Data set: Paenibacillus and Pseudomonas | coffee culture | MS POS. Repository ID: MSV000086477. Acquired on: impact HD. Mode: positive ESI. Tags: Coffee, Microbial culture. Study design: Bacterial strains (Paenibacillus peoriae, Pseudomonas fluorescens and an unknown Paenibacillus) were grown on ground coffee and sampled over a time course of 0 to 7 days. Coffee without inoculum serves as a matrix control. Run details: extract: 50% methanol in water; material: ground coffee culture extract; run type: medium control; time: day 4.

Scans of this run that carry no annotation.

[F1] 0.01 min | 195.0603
{"peak_list": [[195.0606, 29], [150.9347, 3], [139.0329, 6], [138.0300, 100], [123.0037, 14], [110.0297, 24], [108.9976, 4], [83.0126, 7]]}

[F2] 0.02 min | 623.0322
{"peak_list": [[623.0315, 100], [558.0140, 28], [541.0059, 10], [540.0032, 83], [477.9840, 31], [475.9882, 17], [457.9752, 4], [455.9811, 12], [415.9631, 11], [413.9682, 9], [393.9605, 16], [351.9465, 5], [331.9403, 8], [289.9260, 5]]}

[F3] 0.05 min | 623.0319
{"peak_list": [[623.0321, 100], [558.0152, 26], [541.0071, 9], [540.0025, 71], [477.9834, 28], [475.9884, 17], [457.9749, 4], [455.9804, 15], [415.9643, 10], [413.9677, 9], [393.9610, 12], [353.9434, 4], [351.9475, 4], [331.9402, 6]]}

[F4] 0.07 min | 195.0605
{"peak_list": [[195.0606, 30], [150.9348, 3], [139.0329, 5], [138.0300, 100], [123.0038, 13], [110.0296, 22], [108.9979, 3], [83.0126, 8]]}

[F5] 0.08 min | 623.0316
{"peak_list": [[623.0330, 100], [558.0143, 28], [541.0066, 9], [540.0031, 74], [477.9839, 29], [475.9868, 15], [457.9775, 4], [455.9810, 10], [415.9643, 10], [413.9669, 8], [393.9598, 12], [351.9468, 6], [331.9405, 7], [289.9262, 5]]}

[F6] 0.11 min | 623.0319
{"peak_list": [[623.0324, 100], [558.0136, 26], [541.0034, 7], [540.0026, 68], [478.9807, 4], [477.9828, 30], [475.9862, 15], [457.9774, 4], [455.9813, 12], [415.9632, 10], [413.9683, 9], [393.9590, 14], [351.9475, 7], [331.9395, 7]]}

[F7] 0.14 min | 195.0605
{"peak_list": [[195.0607, 28], [150.9352, 3], [139.0334, 6], [138.0301, 100], [132.9211, 2], [123.0037, 13], [110.0298, 23], [108.9981, 4], [83.0126, 7]]}

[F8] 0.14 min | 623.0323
{"peak_list": [[623.0320, 100], [558.0150, 28], [541.0059, 10], [540.0030, 76], [477.9834, 33], [475.9886, 14], [457.9772, 5], [455.9799, 11], [415.9634, 11], [413.9677, 9], [393.9615, 12], [353.9449, 4], [351.9481, 6], [331.9402, 9]]}

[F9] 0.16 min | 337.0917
{"peak_list": [[292.9687, 23], [274.9566, 20], [257.9599, 14], [215.9599, 93], [197.9474, 100], [196.9696, 13], [195.0602, 33], [179.9348, 53], [155.9496, 12], [137.9341, 24], [119.9208, 19], [116.9434, 14], [101.9071, 60], [98.9324, 18]]}

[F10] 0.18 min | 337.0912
{"peak_list": [[337.0906, 23], [292.9683, 10], [216.9591, 11], [215.9597, 100], [197.9476, 84], [195.0605, 33], [194.9720, 10], [179.9354, 47], [155.9504, 10], [137.9359, 11], [119.9209, 21], [116.9466, 9], [101.9064, 52], [98.9306, 31]]}

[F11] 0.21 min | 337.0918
{"peak_list": [[314.0866, 23], [313.0843, 98], [296.0732, 15], [295.0723, 100], [293.0550, 16], [286.0576, 20], [277.0524, 15], [275.0435, 61], [272.0708, 17], [271.0706, 84], [253.0574, 47], [247.0458, 16], [229.0332, 17], [187.0174, 19]]}

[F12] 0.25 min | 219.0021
{"peak_list": [[202.0831, 26], [176.0629, 24], [167.0091, 14], [160.0295, 100], [148.0276, 31], [136.9916, 12], [136.0254, 19], [135.0096, 11], [134.0072, 17], [125.0090, 12], [110.0190, 41], [107.0320, 12], [104.0636, 24], [94.0200, 56]]}

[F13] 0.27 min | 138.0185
{"peak_list": [[138.0186, 100], [126.0131, 3], [125.0082, 6], [110.0191, 23], [107.0309, 12], [95.9999, 6], [94.9912, 2], [94.0200, 50], [93.0117, 20], [92.0038, 44], [80.0009, 6], [78.9915, 5], [77.9847, 11], [64.9860, 5]]}

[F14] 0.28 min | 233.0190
{"peak_list": [[163.0132, 7], [160.9988, 7], [152.9719, 5], [144.9994, 11], [138.0176, 6], [136.9933, 9], [136.9043, 22], [131.9892, 5], [118.9782, 9], [117.9949, 4], [104.0646, 14], [100.9640, 9], [95.0225, 4], [94.0201, 100]]}

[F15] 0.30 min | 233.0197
{"peak_list": [[163.0101, 5], [145.0009, 10], [142.9817, 4], [138.0183, 10], [136.9030, 6], [132.9957, 5], [124.0374, 9], [118.9798, 15], [104.0641, 10], [100.9636, 5], [98.9326, 4], [95.9989, 4], [95.0232, 7], [94.0202, 100]]}

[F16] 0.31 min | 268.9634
{"peak_list": [[211.0832, 100], [210.1002, 9], [202.0309, 7], [184.0169, 9], [183.0841, 15], [165.0694, 24], [141.0295, 18], [139.0246, 6], [138.0560, 21], [138.0184, 65], [120.0401, 14], [118.9767, 7], [100.0672, 6], [98.0173, 8]]}

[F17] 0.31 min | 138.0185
{"peak_list": [[138.0189, 100], [136.0379, 5], [122.0204, 10], [120.0403, 6], [110.0181, 19], [108.0025, 6], [107.0302, 29], [96.0003, 19], [95.0236, 7], [94.0201, 54], [93.0110, 21], [92.0041, 49], [78.9923, 6], [77.9847, 8]]}

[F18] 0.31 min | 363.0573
{"peak_list": [[363.0573, 5], [229.0365, 4], [228.1222, 15], [204.0746, 4], [187.0165, 7], [175.9796, 9], [175.0138, 4], [169.0653, 9], [166.9160, 4], [160.9933, 4], [160.0054, 5], [139.0213, 6], [138.0192, 100], [136.9025, 6]]}

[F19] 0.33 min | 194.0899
{"peak_list": [[194.0896, 60], [176.0765, 4], [150.0567, 2], [148.0398, 4], [134.0599, 5], [134.0234, 3], [133.0502, 2], [132.0432, 9], [121.0461, 3], [120.0405, 5], [108.0368, 14], [107.0306, 100], [106.0229, 5], [92.0039, 7]]}

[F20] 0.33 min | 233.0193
{"peak_list": [[191.0466, 10], [174.0476, 20], [173.0355, 10], [162.0675, 10], [144.9993, 15], [126.0162, 33], [125.0397, 13], [124.0371, 100], [122.0566, 23], [118.9780, 17], [110.0229, 53], [104.0656, 9], [95.9997, 18], [94.0200, 29]]}

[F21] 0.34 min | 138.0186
{"peak_list": [[138.0182, 100], [136.0389, 42], [136.0246, 28], [122.0199, 17], [119.9992, 14], [118.9962, 55], [110.0183, 35], [109.0097, 23], [108.0022, 18], [96.0004, 15], [94.0197, 29], [92.0038, 36], [91.9781, 17], [77.9846, 22]]}

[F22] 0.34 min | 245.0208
{"peak_list": [[179.0086, 17], [175.0156, 12], [160.9968, 42], [138.9904, 9], [137.9914, 12], [136.9931, 51], [125.0374, 10], [124.0365, 84], [122.0571, 49], [120.9776, 17], [119.9800, 15], [118.9791, 100], [112.0095, 21], [100.9649, 50]]}

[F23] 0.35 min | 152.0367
{"peak_list": [[152.0363, 100], [150.0567, 22], [134.0224, 31], [125.0082, 38], [123.0272, 18], [122.0225, 31], [120.0411, 44], [110.0186, 30], [109.0101, 22], [108.0032, 20], [107.0299, 50], [93.0097, 14], [92.0040, 39], [80.0012, 19]]}

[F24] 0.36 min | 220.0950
{"peak_list": [[220.0947, 100], [202.0824, 25], [186.0487, 5], [178.9927, 6], [176.0648, 12], [161.0312, 6], [160.0296, 87], [149.0318, 8], [148.0273, 71], [136.0258, 34], [120.0409, 4], [118.9949, 10], [118.9815, 6], [107.0308, 5]]}

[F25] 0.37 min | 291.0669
{"peak_list": [[270.0732, 24], [229.0287, 31], [205.0292, 54], [188.0198, 27], [187.0177, 100], [175.0149, 44], [173.0341, 26], [169.0035, 51], [163.0116, 30], [160.9945, 29], [157.0020, 28], [145.0001, 38], [136.9924, 29], [118.9784, 58]]}

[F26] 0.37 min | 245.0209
{"peak_list": [[179.0098, 20], [160.9978, 27], [142.9830, 12], [142.0003, 16], [138.9913, 10], [137.9957, 15], [136.9931, 80], [136.0383, 11], [124.0368, 43], [120.9780, 13], [119.9820, 15], [118.9794, 100], [112.0093, 16], [100.9651, 51]]}

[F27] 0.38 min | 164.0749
{"peak_list": [[164.0754, 19], [151.0288, 13], [136.9934, 9], [125.0080, 15], [123.0286, 12], [122.0202, 8], [121.0482, 35], [120.0413, 100], [118.9792, 12], [108.0362, 5], [107.0305, 34], [100.9649, 6], [94.0199, 7], [92.0036, 9]]}

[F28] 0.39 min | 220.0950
{"peak_list": [[220.0950, 100], [202.0824, 21], [181.9810, 6], [178.9935, 9], [176.0640, 15], [163.9669, 7], [161.0335, 8], [160.0298, 65], [149.0297, 7], [148.0273, 95], [136.0252, 33], [118.9946, 8], [118.9798, 10], [107.0306, 7]]}

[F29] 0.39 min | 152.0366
{"peak_list": [[152.0369, 28], [150.0574, 21], [136.0390, 7], [134.0224, 13], [123.0277, 7], [122.0204, 13], [110.0171, 13], [109.0101, 100], [108.0022, 9], [107.0289, 7], [106.0224, 6], [93.0116, 6], [92.0037, 5], [80.0008, 16]]}

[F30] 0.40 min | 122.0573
{"peak_list": [[122.0569, 21], [108.0342, 9], [107.0305, 100], [106.0225, 18], [92.0040, 27], [80.0023, 2]]}

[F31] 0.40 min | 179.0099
{"peak_list": [[164.0383, 32], [162.0592, 24], [151.0288, 43], [136.0394, 100], [134.0593, 27], [134.0225, 43], [132.0438, 43], [123.0285, 25], [122.0213, 35], [121.0452, 23], [120.0414, 73], [107.0309, 83], [93.0118, 60], [92.0042, 20]]}

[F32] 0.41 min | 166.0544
{"peak_list": [[166.0549, 58], [164.0752, 21], [151.0291, 23], [136.9927, 20], [123.0291, 73], [122.0211, 43], [121.0472, 28], [120.0413, 100], [118.9794, 30], [109.0093, 13], [108.0023, 37], [107.0303, 64], [100.9647, 17], [94.0196, 18]]}

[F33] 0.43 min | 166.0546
{"peak_list": [[166.0547, 19], [148.0402, 6], [123.0289, 19], [122.0210, 13], [121.0457, 11], [120.0413, 100], [118.9789, 7], [109.0094, 8], [108.0024, 22], [107.0307, 19], [104.0144, 7], [103.0111, 60], [94.0202, 7], [91.0087, 6]]}

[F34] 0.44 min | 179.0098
{"peak_list": [[164.0387, 37], [162.0587, 26], [151.0296, 81], [136.0389, 67], [134.0596, 30], [134.0231, 53], [132.0429, 65], [123.0293, 39], [122.0207, 30], [120.0411, 100], [107.0306, 86], [94.0191, 26], [93.0122, 58], [92.0041, 33]]}

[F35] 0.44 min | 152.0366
{"peak_list": [[152.0369, 22], [150.0569, 100], [134.0226, 15], [126.0162, 9], [123.0277, 13], [122.0203, 22], [120.0047, 10], [117.0172, 9], [110.0164, 9], [109.0104, 46], [108.0017, 30], [106.0236, 9], [80.9851, 14], [80.0011, 11]]}

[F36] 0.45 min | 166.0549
{"peak_list": [[166.0546, 7], [123.0291, 5], [122.0208, 5], [121.0452, 9], [120.0414, 100], [109.0099, 4], [108.0024, 10], [107.0304, 7], [105.0028, 3], [104.0148, 5], [103.0112, 70], [93.0243, 5], [91.0088, 8], [79.0053, 4]]}

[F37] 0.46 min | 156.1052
{"peak_list": [[156.1055, 100], [138.0924, 15], [136.0387, 10], [123.0651, 6], [123.0292, 7], [110.0546, 22], [110.0188, 6], [108.0380, 6], [98.9316, 6], [97.0437, 10], [96.0364, 9], [94.0203, 8], [84.0331, 12], [70.0142, 6]]}

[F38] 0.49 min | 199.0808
{"peak_list": [[181.0682, 12], [163.0548, 63], [151.0529, 16], [145.0411, 24], [137.0354, 22], [135.0550, 100], [134.0453, 16], [133.0391, 71], [125.0327, 21], [121.0365, 87], [109.0339, 72], [108.0259, 39], [107.0188, 18], [98.9310, 14]]}

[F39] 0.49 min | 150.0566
{"peak_list": [[150.0573, 100], [148.0772, 4], [148.0410, 4], [134.0225, 7], [133.0147, 6], [131.0226, 6], [126.0160, 10], [122.0208, 17], [120.0043, 13], [117.0174, 5], [109.0102, 21], [108.0023, 22], [80.9849, 11], [80.0009, 8]]}

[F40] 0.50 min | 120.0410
{"peak_list": [[120.0431, 9], [118.0252, 4], [110.0170, 8], [108.0347, 5], [107.0308, 100], [106.0230, 9], [105.0032, 5], [103.0117, 16], [93.0214, 4], [92.0031, 33], [91.0084, 7], [79.9998, 6], [76.9886, 5], [65.9944, 4]]}

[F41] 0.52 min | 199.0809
{"peak_list": [[181.0681, 12], [163.0548, 60], [151.0537, 12], [145.0409, 23], [137.0352, 18], [135.0551, 100], [134.0455, 13], [133.0391, 69], [125.0322, 24], [122.0431, 12], [121.0365, 83], [109.0343, 65], [108.0263, 39], [107.0190, 17]]}

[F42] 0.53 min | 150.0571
{"peak_list": [[150.0575, 100], [148.0416, 3], [135.0309, 4], [134.0222, 7], [133.0148, 4], [126.0163, 10], [122.0211, 11], [120.0051, 13], [117.0171, 4], [109.0102, 24], [108.0024, 22], [107.0187, 3], [80.9854, 15], [80.0010, 9]]}

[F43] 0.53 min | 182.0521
{"peak_list": [[182.0520, 16], [180.1095, 13], [180.0723, 31], [164.0387, 22], [151.0288, 13], [137.0452, 17], [136.0391, 100], [134.0239, 11], [123.0291, 20], [122.0207, 30], [120.0414, 12], [109.0100, 18], [108.0024, 39], [107.0306, 18]]}

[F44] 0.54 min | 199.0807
{"peak_list": [[181.0675, 14], [163.0546, 51], [152.0372, 12], [151.0549, 11], [145.0416, 16], [137.0352, 21], [135.0547, 100], [133.0392, 72], [125.0321, 23], [122.0421, 11], [121.0366, 81], [109.0341, 62], [108.0261, 37], [107.0185, 17]]}

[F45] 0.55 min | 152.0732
{"peak_list": [[150.0573, 100], [137.0114, 7], [135.0297, 7], [134.0224, 14], [126.0167, 14], [122.0211, 16], [120.0049, 15], [117.0181, 7], [110.0174, 9], [109.0108, 35], [108.0022, 26], [93.0115, 8], [80.9852, 82], [80.0009, 14]]}

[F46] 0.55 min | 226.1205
{"peak_list": [[226.1206, 100], [224.1041, 17], [224.0687, 11], [181.0681, 14], [178.0566, 25], [165.0591, 13], [152.0734, 29], [136.0394, 15], [134.0230, 12], [125.0326, 16], [124.0733, 26], [122.0210, 11], [98.0524, 34], [96.0360, 38]]}

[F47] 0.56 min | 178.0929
{"peak_list": [[178.0931, 100], [176.0400, 8], [160.0449, 9], [136.0392, 11], [134.0590, 10], [134.0233, 12], [133.0493, 14], [133.0153, 19], [132.0436, 53], [122.0211, 10], [121.0470, 14], [120.0411, 58], [108.0382, 24], [107.0308, 58]]}

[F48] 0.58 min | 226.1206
{"peak_list": [[226.1207, 100], [224.1040, 11], [208.1080, 14], [181.0676, 11], [178.0565, 16], [165.0596, 16], [152.0736, 30], [136.0390, 9], [134.0232, 8], [126.0892, 12], [124.0732, 31], [98.0525, 35], [96.0361, 39], [70.0141, 9]]}

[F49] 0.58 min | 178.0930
{"peak_list": [[178.0932, 100], [146.0611, 7], [136.0385, 7], [134.0594, 7], [134.0233, 9], [133.0486, 12], [133.0148, 15], [132.0433, 52], [122.0211, 7], [121.0482, 10], [120.0412, 49], [108.0382, 28], [107.0308, 57], [106.0227, 7]]}

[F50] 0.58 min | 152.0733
{"peak_list": [[152.0730, 13], [150.0575, 100], [137.0474, 12], [134.0235, 12], [126.0165, 13], [122.0213, 19], [120.0053, 10], [110.0173, 13], [109.0101, 27], [108.0030, 21], [106.0224, 14], [93.0117, 40], [80.9851, 65], [80.0011, 13]]}

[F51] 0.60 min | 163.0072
{"peak_list": [[161.0415, 19], [148.0416, 17], [146.0267, 19], [145.0413, 34], [136.0386, 38], [134.0238, 17], [133.0158, 13], [122.0210, 23], [120.0414, 100], [118.0259, 18], [109.0104, 14], [107.0305, 19], [103.0113, 46], [88.9920, 46]]}

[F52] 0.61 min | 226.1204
{"peak_list": [[226.1207, 100], [224.1042, 11], [181.0681, 17], [178.0576, 18], [165.0600, 13], [152.0732, 31], [136.0385, 16], [134.0239, 13], [126.0890, 11], [125.0327, 13], [124.0728, 27], [98.0522, 40], [96.0359, 48], [70.0144, 18]]}

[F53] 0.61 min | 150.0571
{"peak_list": [[150.0572, 100], [148.0779, 10], [134.0217, 8], [132.0435, 14], [126.0161, 6], [122.0208, 22], [109.0102, 11], [108.0023, 13], [107.0308, 11], [106.0229, 23], [94.0180, 6], [93.0116, 42], [92.0042, 8], [80.9854, 13]]}

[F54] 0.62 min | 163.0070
{"peak_list": [[161.0412, 29], [147.0329, 28], [145.0417, 39], [136.0388, 65], [135.0075, 27], [134.0228, 34], [133.0152, 29], [123.0289, 30], [122.0203, 62], [120.0406, 89], [109.0104, 100], [107.0301, 30], [103.0110, 37], [88.9920, 89]]}

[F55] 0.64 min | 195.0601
{"peak_list": [[195.0607, 29], [178.0568, 6], [150.0573, 14], [148.0415, 5], [139.0325, 8], [138.0299, 100], [136.0389, 14], [134.0227, 9], [123.0038, 14], [110.0294, 21], [108.9995, 5], [107.0309, 10], [95.9994, 8], [83.0129, 7]]}

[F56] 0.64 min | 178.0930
{"peak_list": [[178.0932, 100], [160.0432, 7], [136.0391, 8], [134.0592, 7], [134.0227, 8], [133.0493, 12], [132.0432, 48], [122.0211, 7], [121.0484, 17], [120.0411, 41], [108.0382, 29], [107.0307, 67], [92.0039, 9], [80.9850, 35]]}

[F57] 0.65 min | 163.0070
{"peak_list": [[161.0406, 24], [148.0410, 27], [147.0348, 24], [145.0411, 17], [136.0397, 49], [133.0153, 18], [123.0287, 22], [122.0213, 50], [120.0415, 44], [116.9941, 20], [109.0103, 100], [107.0306, 20], [88.9924, 60], [80.0012, 20]]}

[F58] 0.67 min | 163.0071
{"peak_list": [[161.0402, 21], [148.0413, 26], [147.0352, 26], [136.0395, 62], [135.0078, 31], [134.0233, 33], [133.0144, 22], [123.0282, 29], [122.0210, 48], [120.0408, 30], [116.9940, 24], [109.0106, 100], [107.0304, 27], [88.9923, 75]]}

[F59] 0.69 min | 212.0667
{"peak_list": [[212.0674, 14], [210.1225, 27], [210.0879, 21], [166.0550, 21], [152.0376, 26], [150.0576, 15], [136.0382, 20], [134.0237, 16], [133.0388, 13], [126.0164, 100], [124.0363, 16], [123.0283, 15], [110.0176, 14], [108.0026, 14]]}

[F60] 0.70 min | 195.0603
{"peak_list": [[195.0606, 32], [193.0711, 5], [178.0565, 4], [165.0469, 4], [150.0575, 12], [148.0412, 4], [139.0332, 10], [138.0302, 100], [136.0398, 9], [134.0227, 5], [123.0031, 13], [110.0295, 25], [107.0306, 9], [83.0131, 8]]}

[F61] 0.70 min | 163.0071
{"peak_list": [[161.0395, 38], [149.0487, 45], [148.0422, 42], [147.9877, 28], [147.0339, 37], [136.0388, 77], [135.0070, 36], [134.0231, 60], [123.0295, 41], [122.0209, 51], [116.9938, 29], [109.0101, 48], [94.0198, 29], [88.9924, 100]]}

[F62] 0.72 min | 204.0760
{"peak_list": [[204.0762, 100], [202.0601, 47], [176.0771, 23], [158.0637, 27], [148.0412, 26], [146.0253, 46], [144.0452, 41], [143.0377, 26], [134.0229, 34], [132.0432, 43], [130.0277, 22], [118.0251, 51], [115.0140, 18], [107.0310, 33]]}

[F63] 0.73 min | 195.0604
{"peak_list": [[195.0604, 31], [178.0572, 4], [150.0566, 9], [148.0420, 4], [139.0335, 6], [138.0300, 100], [136.0394, 6], [134.0233, 4], [123.0040, 13], [122.0210, 4], [110.0298, 24], [108.9994, 4], [107.0311, 6], [83.0128, 5]]}

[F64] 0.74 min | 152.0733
{"peak_list": [[152.0737, 35], [150.0573, 82], [139.0268, 28], [137.0467, 18], [134.0227, 24], [124.0368, 28], [122.0211, 39], [110.0182, 38], [109.0098, 27], [107.0199, 16], [106.0222, 17], [95.9997, 100], [94.0200, 16], [80.9853, 31]]}

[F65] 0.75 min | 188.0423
{"peak_list": [[188.0434, 36], [170.0289, 17], [160.0799, 15], [147.0328, 15], [146.0248, 43], [144.0446, 44], [143.0376, 81], [142.0297, 29], [132.0429, 17], [118.0258, 100], [117.0171, 20], [115.0140, 57], [110.0178, 13], [91.0078, 21]]}

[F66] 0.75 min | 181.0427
{"peak_list": [[181.0445, 20], [162.0592, 18], [147.0355, 19], [138.0308, 48], [136.0391, 40], [134.0229, 22], [133.0152, 16], [124.0345, 15], [123.0285, 100], [122.0212, 76], [109.0090, 20], [108.0026, 52], [107.0301, 18], [94.0199, 15]]}

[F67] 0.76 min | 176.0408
{"peak_list": [[174.0611, 100], [173.0533, 9], [146.0614, 9], [145.0504, 8], [144.0459, 49], [132.0429, 11], [131.0356, 12], [130.0275, 11], [125.0085, 11], [107.0308, 21], [94.0199, 4], [92.0039, 4], [81.9888, 3], [80.9854, 66]]}

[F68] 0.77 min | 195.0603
{"peak_list": [[195.0606, 28], [193.0706, 4], [175.0566, 3], [150.0569, 9], [148.0418, 4], [139.0329, 6], [138.0302, 100], [136.0390, 7], [134.0217, 3], [123.0039, 13], [110.0296, 22], [108.0028, 4], [107.0310, 5], [83.0126, 5]]}

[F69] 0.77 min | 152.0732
{"peak_list": [[152.0732, 16], [150.0568, 78], [141.0063, 14], [139.0265, 24], [137.0472, 14], [134.0236, 35], [126.0172, 21], [124.0365, 20], [122.0205, 25], [110.0184, 60], [109.0101, 29], [107.0196, 14], [96.0004, 100], [80.9854, 26]]}

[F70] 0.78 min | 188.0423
{"peak_list": [[188.0428, 21], [170.0294, 15], [160.0797, 13], [160.0443, 14], [146.0262, 31], [144.0447, 45], [143.0373, 81], [142.0296, 31], [132.0435, 13], [118.0252, 100], [117.0179, 28], [116.0197, 11], [115.0135, 42], [91.0091, 20]]}

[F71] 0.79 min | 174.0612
{"peak_list": [[174.0613, 100], [146.0616, 9], [145.0508, 6], [144.0459, 44], [132.0431, 8], [131.0355, 12], [130.0277, 9], [125.0088, 9], [115.0137, 3], [107.0307, 17], [94.0201, 4], [93.0118, 4], [92.0043, 3], [80.9854, 18]]}

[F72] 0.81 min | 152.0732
{"peak_list": [[152.0729, 22], [150.0577, 53], [136.0032, 12], [135.0302, 14], [134.0232, 27], [126.0168, 12], [124.0361, 25], [123.0282, 16], [122.0210, 19], [110.0181, 33], [109.0104, 22], [95.9997, 100], [93.0123, 11], [80.9853, 18]]}

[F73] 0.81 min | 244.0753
{"peak_list": [[244.0758, 98], [225.1368, 7], [141.0670, 5], [140.1073, 5], [137.0231, 4], [134.0231, 9], [126.0171, 7], [124.0088, 7], [123.0051, 100], [122.0209, 20], [113.0657, 5], [109.0083, 8], [108.0022, 82], [84.0335, 6]]}

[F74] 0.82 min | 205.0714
{"peak_list": [[188.0416, 11], [170.0302, 18], [160.0432, 10], [159.0601, 13], [146.0253, 71], [144.0456, 37], [143.0373, 35], [142.0300, 18], [132.0437, 30], [130.0274, 18], [127.0009, 100], [118.0252, 66], [117.0176, 10], [115.0136, 13]]}

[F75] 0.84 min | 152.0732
{"peak_list": [[152.0726, 16], [150.0575, 38], [139.0263, 15], [136.0018, 13], [135.0304, 8], [134.0223, 16], [126.0166, 8], [124.0377, 21], [122.0207, 18], [110.0181, 27], [109.0102, 17], [108.0029, 11], [95.9996, 100], [80.9854, 12]]}

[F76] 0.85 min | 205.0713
{"peak_list": [[188.0425, 13], [160.0433, 13], [159.0600, 13], [146.0254, 62], [144.0452, 40], [143.0373, 38], [142.0296, 18], [134.0230, 13], [132.0437, 30], [130.0272, 18], [127.0009, 100], [118.0255, 70], [115.0136, 15], [108.0125, 17]]}

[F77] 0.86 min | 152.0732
{"peak_list": [[152.0731, 22], [150.0573, 44], [139.0262, 10], [136.0026, 21], [134.0227, 17], [126.0165, 11], [124.0363, 15], [122.0208, 19], [110.0185, 23], [109.0108, 22], [108.0020, 11], [95.9996, 100], [94.0199, 11], [80.9851, 17]]}

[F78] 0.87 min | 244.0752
{"peak_list": [[244.0757, 99], [225.1356, 5], [152.1092, 3], [141.0670, 6], [134.0231, 8], [126.0160, 8], [124.0081, 6], [123.0051, 100], [122.0208, 22], [109.0070, 8], [108.0024, 93], [104.9919, 2], [84.0323, 4], [80.0005, 3]]}

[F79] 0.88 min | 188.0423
{"peak_list": [[188.0426, 100], [172.0450, 14], [170.0299, 16], [160.0791, 21], [160.0433, 38], [146.0253, 29], [144.0448, 31], [143.0370, 33], [142.0288, 19], [140.1087, 19], [132.0432, 17], [128.0110, 25], [118.0250, 29], [115.0132, 29]]}

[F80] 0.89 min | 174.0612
{"peak_list": [[174.0613, 100], [148.0408, 4], [146.0619, 9], [145.0504, 6], [144.0458, 46], [132.0434, 8], [131.0355, 11], [130.0275, 9], [125.0082, 9], [107.0309, 16], [94.0199, 4], [93.0122, 3], [92.0043, 3], [80.9854, 8]]}

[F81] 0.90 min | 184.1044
{"peak_list": [[184.1052, 85], [182.1265, 44], [182.0528, 42], [164.0389, 21], [140.1075, 59], [139.0387, 23], [136.0391, 34], [124.0354, 19], [122.0216, 27], [118.9783, 20], [104.0639, 100], [94.9678, 35], [84.0340, 19], [80.9854, 91]]}

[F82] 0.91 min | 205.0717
{"peak_list": [[205.0745, 31], [162.0590, 29], [160.0437, 30], [148.0408, 34], [146.0608, 23], [146.0252, 51], [144.0447, 39], [134.0229, 24], [133.0160, 23], [132.0433, 33], [127.0006, 100], [118.0251, 48], [108.0125, 21], [107.0302, 21]]}

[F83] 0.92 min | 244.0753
{"peak_list": [[244.0757, 94], [141.0674, 2], [137.0244, 2], [134.0227, 6], [126.0168, 9], [124.0087, 7], [123.0050, 100], [122.0211, 22], [109.0076, 9], [108.0023, 91], [104.9911, 3]]}

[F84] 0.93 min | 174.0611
{"peak_list": [[174.0613, 100], [148.0410, 4], [146.0612, 9], [145.0488, 6], [144.0458, 44], [132.0428, 7], [131.0353, 12], [130.0277, 10], [125.0087, 9], [107.0309, 15], [94.0197, 4], [93.0120, 3], [92.0039, 4], [80.9850, 8]]}

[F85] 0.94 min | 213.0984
{"peak_list": [[213.0990, 19], [201.0167, 15], [177.0718, 51], [166.0558, 23], [152.0367, 18], [151.0532, 22], [149.0728, 80], [147.0573, 50], [139.0495, 15], [135.0546, 100], [126.0173, 31], [123.0522, 100], [122.0445, 45], [121.0279, 32]]}

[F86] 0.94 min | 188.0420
{"peak_list": [[188.0422, 100], [170.0294, 13], [161.0412, 9], [160.0794, 11], [160.0431, 43], [146.0249, 20], [144.0452, 18], [143.0370, 14], [142.0305, 20], [132.0433, 10], [128.0114, 31], [118.0249, 19], [117.0169, 14], [115.0132, 22]]}

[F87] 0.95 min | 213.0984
{"peak_list": [[213.0996, 17], [177.0722, 44], [159.0594, 16], [152.0370, 23], [151.0534, 27], [149.0728, 69], [148.0633, 17], [147.0569, 51], [135.0549, 67], [126.0168, 30], [123.0530, 100], [122.0444, 59], [121.0270, 42], [120.0407, 17]]}

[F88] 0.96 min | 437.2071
{"peak_list": [[437.2066, 22], [435.1765, 12], [434.1692, 7], [227.0900, 8], [212.0851, 8], [211.0829, 51], [195.0600, 14], [169.0667, 8], [163.0073, 20], [157.0469, 7], [156.0440, 100], [155.0598, 12], [141.0674, 14], [110.0296, 80]]}

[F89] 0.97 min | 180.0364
{"peak_list": [[178.0928, 94], [178.0563, 73], [136.0406, 55], [135.0082, 56], [134.0230, 72], [132.0420, 65], [124.0117, 100], [123.0279, 57], [122.0211, 87], [121.0382, 48], [120.0410, 71], [109.0336, 51], [108.0370, 49], [107.0305, 81]]}

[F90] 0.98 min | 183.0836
{"peak_list": [[181.0426, 21], [165.0715, 25], [147.0567, 84], [145.0415, 33], [133.0380, 26], [132.0303, 100], [131.0215, 24], [124.0119, 84], [122.0442, 47], [121.0371, 64], [109.0344, 92], [108.0260, 68], [107.0199, 20], [94.0200, 17]]}

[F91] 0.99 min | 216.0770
{"peak_list": [[216.0775, 97], [200.0433, 16], [174.0598, 16], [173.0511, 16], [172.0459, 15], [146.0602, 14], [144.0457, 16], [121.0256, 100], [120.0408, 27], [107.0304, 14], [103.0111, 32], [96.0003, 15], [93.0239, 15], [91.0085, 18]]}
